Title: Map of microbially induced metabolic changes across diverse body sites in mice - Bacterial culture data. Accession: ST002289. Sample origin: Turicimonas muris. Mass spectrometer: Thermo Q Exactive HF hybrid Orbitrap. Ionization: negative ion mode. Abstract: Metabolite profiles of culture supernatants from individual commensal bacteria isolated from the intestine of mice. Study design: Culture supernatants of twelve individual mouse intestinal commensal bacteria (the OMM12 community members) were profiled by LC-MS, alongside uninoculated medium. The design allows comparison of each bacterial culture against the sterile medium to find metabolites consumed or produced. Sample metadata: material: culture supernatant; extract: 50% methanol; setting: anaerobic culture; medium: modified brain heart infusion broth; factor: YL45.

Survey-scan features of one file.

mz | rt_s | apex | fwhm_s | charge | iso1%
157.036 | 274 | 1.9e4 | 6 | - | -
258.915 | 274 | 1.6e4 | 24 | - | -
398.090 | 274 | 1.6e4 | 26 | - | -
157.967 | 274 | 1.1e4 | 27 | - | -
169.834 | 274 | 9.8e3 | 11 | - | -
323.968 | 274 | 8.6e3 | 20 | - | -
216.821 | 274 | 8.6e3 | 13 | - | -
164.835 | 274 | 8.5e3 | 20 | - | -
171.831 | 274 | 8.2e3 | 10 | - | -
180.899 | 275 | 2.6e4 | 44 | - | -
89.009 | 275 | 8.5e3 | 7 | - | -
160.061 | 276 | 6.4e4 | 7 | - | -
173.056 | 276 | 5.3e4 | 7 | - | -
100.926 | 276 | 4.6e4 | 28 | - | -
113.035 | 276 | 3.0e4 | 7 | - | -
202.907 | 276 | 1.5e4 | 28 | - | -
101.941 | 276 | 1.4e4 | 35 | - | -
143.045 | 276 | 1.0e4 | 7 | - | -
284.957 | 276 | 1.0e4 | 19 | - | -
238.952 | 276 | 9.8e3 | 19 | - | -
302.087 | 276 | 8.3e3 | 4 | - | -
277.095 | 276 | 6.8e4 | 5 | 1 | 13
341.043 | 276 | 4.8e4 | 5 | 1 | 11
403.956 | 276 | 2.7e4 | 4 | - | -
242.115 | 276 | 2.1e4 | 5 | - | -
261.087 | 276 | 1.6e4 | 4 | - | -
526.224 | 276 | 1.4e4 | 4 | - | -
263.100 | 276 | 1.3e4 | 4 | - | -
369.030 | 276 | 9.9e3 | 4 | - | -
280.824 | 276 | 9.5e3 | 16 | - | -
377.092 | 276 | 9.0e3 | 4 | - | -
353.131 | 276 | 8.5e3 | 4 | - | -
421.181 | 277 | 7.3e4 | 5 | 1 | 20
201.957 | 277 | 6.5e4 | 26 | - | -
311.167 | 277 | 6.3e4 | 11 | 1 | 16
328.186 | 277 | 5.0e4 | 5 | 1 | 14
195.811 | 277 | 4.4e4 | 11 | - | -
326.095 | 277 | 3.8e4 | 4 | - | -
348.116 | 277 | 3.3e4 | 5 | 1 | 15
387.048 | 277 | 2.5e4 | 5 | - | -
401.959 | 277 | 2.4e4 | 4 | - | -
299.076 | 277 | 2.0e4 | 5 | - | -
97.931 | 277 | 1.9e4 | 26 | - | -
197.129 | 277 | 1.8e4 | 5 | - | -
259.815 | 277 | 1.5e4 | 7 | - | -
325.079 | 277 | 1.4e4 | 5 | - | -
101.924 | 277 | 9.9e3 | 29 | - | -
322.935 | 277 | 9.6e3 | 7 | - | -
196.978 | 277 | 9.1e3 | 22 | - | -
245.946 | 277 | 9.1e3 | 25 | - | -
505.226 | 277 | 9.0e3 | 3 | - | -
426.059 | 277 | 8.1e3 | 4 | - | -
181.837 | 277 | 7.9e3 | 8 | - | -
255.821 | 278 | 4.3e4 | 9 | - | -
257.818 | 278 | 4.3e4 | 9 | - | -
110.957 | 278 | 3.4e4 | 8 | - | -
430.028 | 278 | 1.3e4 | 47 | - | -
213.888 | 278 | 8.1e3 | 16 | - | -
157.013 | 278 | 3.2e4 | 6 | - | -
151.060 | 278 | 1.8e4 | 17 | - | -
174.001 | 278 | 1.2e4 | 9 | - | -
324.933 | 278 | 1.0e4 | 7 | - | -
194.923 | 278 | 9.3e3 | 14 | - | -
90.933 | 278 | 8.4e3 | 15 | - | -
201.801 | 279 | 7.4e4 | 12 | - | -
244.849 | 279 | 6.4e4 | 12 | - | -
246.846 | 279 | 5.4e4 | 14 | - | -
101.980 | 279 | 4.3e4 | 9 | - | -
129.975 | 279 | 4.0e4 | 6 | - | -
207.918 | 279 | 3.6e4 | 9 | - | -
160.841 | 279 | 3.0e4 | 19 | - | -
248.843 | 279 | 1.9e4 | 12 | - | -
387.139 | 279 | 1.5e4 | 4 | - | -
163.928 | 279 | 1.2e4 | 6 | - | -
285.144 | 279 | 1.1e4 | 7 | - | -
189.857 | 279 | 9.5e3 | 7 | - | -
202.939 | 279 | 8.8e3 | 7 | - | -
287.745 | 279 | 7.7e3 | 8 | - | -
193.815 | 280 | 3.9e4 | 10 | - | -
388.186 | 280 | 2.1e4 | 4 | - | -
297.151 | 280 | 2.0e4 | 10 | - | -
161.913 | 280 | 2.0e4 | 19 | - | -
187.860 | 280 | 1.3e4 | 8 | - | -
290.113 | 280 | 1.0e4 | 5 | - | -
128.007 | 281 | 5.4e4 | 3 | - | -
93.045 | 281 | 2.9e4 | 8 | - | -
245.059 | 281 | 2.5e4 | 5 | - | -
242.012 | 281 | 2.1e4 | 6 | - | -
119.946 | 281 | 1.4e4 | 10 | - | -
129.019 | 281 | 6.1e4 | 7 | - | -
372.158 | 281 | 3.2e4 | 5 | - | -
229.958 | 281 | 1.4e4 | 8 | - | -
187.041 | 281 | 1.1e4 | 8 | - | -
277.139 | 281 | 1.1e4 | 7 | - | -
63.992 | 281 | 1.1e4 | 3 | - | -
292.869 | 282 | 8.0e4 | 13 | - | -
295.090 | 282 | 5.8e4 | 6 | - | -
469.228 | 282 | 4.2e4 | 5 | - | -
370.160 | 282 | 3.7e4 | 7 | - | -
321.173 | 282 | 1.6e4 | 8 | - | -
389.940 | 282 | 1.1e4 | 5 | - | -
182.093 | 282 | 1.1e4 | 6 | - | -
249.084 | 282 | 1.1e4 | 4 | - | -
294.866 | 282 | 1.1e4 | 13 | - | -
501.200 | 282 | 1.0e4 | 6 | - | -
311.064 | 282 | 9.9e3 | 4 | - | -
194.996 | 282 | 9.5e3 | 3 | - | -
138.038 | 282 | 7.8e3 | 13 | - | -
228.100 | 282 | 3.2e4 | 6 | - | -
246.933 | 282 | 3.1e4 | 7 | - | -
121.029 | 282 | 2.7e4 | 17 | - | -
382.046 | 282 | 2.2e4 | 4 | - | -
127.648 | 282 | 1.6e4 | 9 | - | -
373.032 | 282 | 1.4e4 | 4 | - | -
93.009 | 282 | 9.0e3 | 23 | - | -
387.943 | 282 | 8.8e3 | 6 | - | -
183.113 | 283 | 6.7e4 | 4 | - | -
164.011 | 283 | 4.5e4 | 6 | - | -
355.014 | 283 | 4.2e4 | 4 | - | -
269.939 | 283 | 3.4e4 | 10 | - | -
178.017 | 283 | 3.4e4 | 5 | - | -
334.100 | 283 | 2.8e4 | 6 | - | -
539.106 | 283 | 2.7e4 | 4 | - | -
153.868 | 283 | 2.4e4 | 21 | - | -
169.025 | 283 | 2.4e4 | 37 | - | -
394.100 | 283 | 2.2e4 | 5 | - | -
328.027 | 283 | 2.0e4 | 4 | - | -
554.129 | 283 | 1.9e4 | 3 | - | -
287.123 | 283 | 1.8e4 | 6 | - | -
189.040 | 283 | 1.7e4 | 5 | - | -
285.061 | 283 | 1.5e4 | 5 | - | -
128.423 | 283 | 1.4e4 | 9 | - | -
188.941 | 283 | 1.4e4 | 11 | - | -
289.878 | 283 | 1.3e4 | 9 | - | -
243.954 | 283 | 1.3e4 | 4 | - | -
262.928 | 283 | 1.3e4 | 4 | - | -
281.063 | 283 | 1.2e4 | 6 | - | -
325.033 | 283 | 1.1e4 | 4 | - | -
322.025 | 283 | 1.1e4 | 4 | - | -
456.209 | 283 | 1.0e4 | 2 | - | -
169.958 | 283 | 1.0e4 | 7 | - | -
368.030 | 283 | 1.0e4 | 3 | - | -
236.036 | 283 | 9.8e3 | 6 | - | -
312.080 | 284 | 7.9e4 | 5 | 1 | 14
440.038 | 284 | 7.2e4 | 7 | - | -
282.978 | 284 | 6.4e4 | 6 | 1 | 14
213.123 | 284 | 5.9e4 | 11 | - | -
293.141 | 284 | 3.9e4 | 5 | - | -
430.082 | 284 | 3.4e4 | 6 | - | -
512.208 | 284 | 3.3e4 | 5 | - | -
477.194 | 284 | 3.0e4 | 4 | - | -
699.375 | 284 | 2.6e4 | 5 | 1 | 47
225.965 | 284 | 2.5e4 | 6 | - | -
96.960 | 284 | 2.4e4 | 44 | - | -
246.058 | 284 | 2.3e4 | 6 | - | -
317.116 | 284 | 2.0e4 | 4 | - | -
155.865 | 284 | 1.8e4 | 19 | - | -
600.307 | 284 | 1.7e4 | 5 | - | -
201.039 | 284 | 1.6e4 | 6 | - | -
269.962 | 284 | 1.6e4 | 9 | - | -
529.150 | 284 | 1.5e4 | 4 | - | -
378.983 | 284 | 1.3e4 | 11 | - | -
83.930 | 284 | 1.3e4 | 15 | - | -
328.054 | 284 | 1.3e4 | 4 | - | -
166.008 | 284 | 1.2e4 | 6 | - | -
314.991 | 284 | 1.2e4 | 16 | - | -
248.930 | 284 | 1.1e4 | 7 | - | -
294.129 | 284 | 1.0e4 | 11 | - | -
266.983 | 284 | 1.0e4 | 6 | - | -
139.006 | 284 | 9.9e3 | 13 | - | -
127.685 | 284 | 9.4e3 | 6 | - | -
128.386 | 284 | 9.1e3 | 5 | - | -
339.999 | 284 | 8.5e3 | 4 | - | -
228.959 | 284 | 6.3e4 | 6 | - | -
346.972 | 284 | 2.9e4 | 6 | - | -
229.936 | 284 | 2.8e4 | 12 | - | -
360.176 | 284 | 2.8e4 | 6 | - | -
396.012 | 284 | 2.5e4 | 7 | - | -
246.087 | 284 | 2.3e4 | 3 | - | -
456.069 | 284 | 1.5e4 | 6 | - | -
129.936 | 284 | 1.5e4 | 4 | - | -
446.056 | 284 | 1.1e4 | 5 | - | -
128.434 | 284 | 1.0e4 | 6 | - | -
296.093 | 284 | 8.5e3 | 5 | - | -
235.032 | 285 | 6.6e4 | 13 | - | -
310.996 | 285 | 4.2e4 | 7 | - | -
406.124 | 285 | 2.7e4 | 4 | - | -
191.030 | 285 | 2.6e4 | 7 | - | -
165.990 | 285 | 2.5e4 | 11 | - | -
260.113 | 285 | 2.3e4 | 10 | - | -
267.952 | 285 | 2.3e4 | 11 | - | -
217.930 | 285 | 1.7e4 | 13 | - | -
210.957 | 285 | 1.7e4 | 11 | - | -
442.038 | 285 | 1.5e4 | 5 | - | -
318.998 | 285 | 1.5e4 | 5 | - | -
411.223 | 285 | 1.4e4 | 14 | - | -
127.655 | 285 | 1.3e4 | 8 | - | -
272.957 | 285 | 1.3e4 | 9 | - | -
261.958 | 285 | 1.2e4 | 4 | - | -
199.108 | 285 | 9.8e3 | 7 | - | -
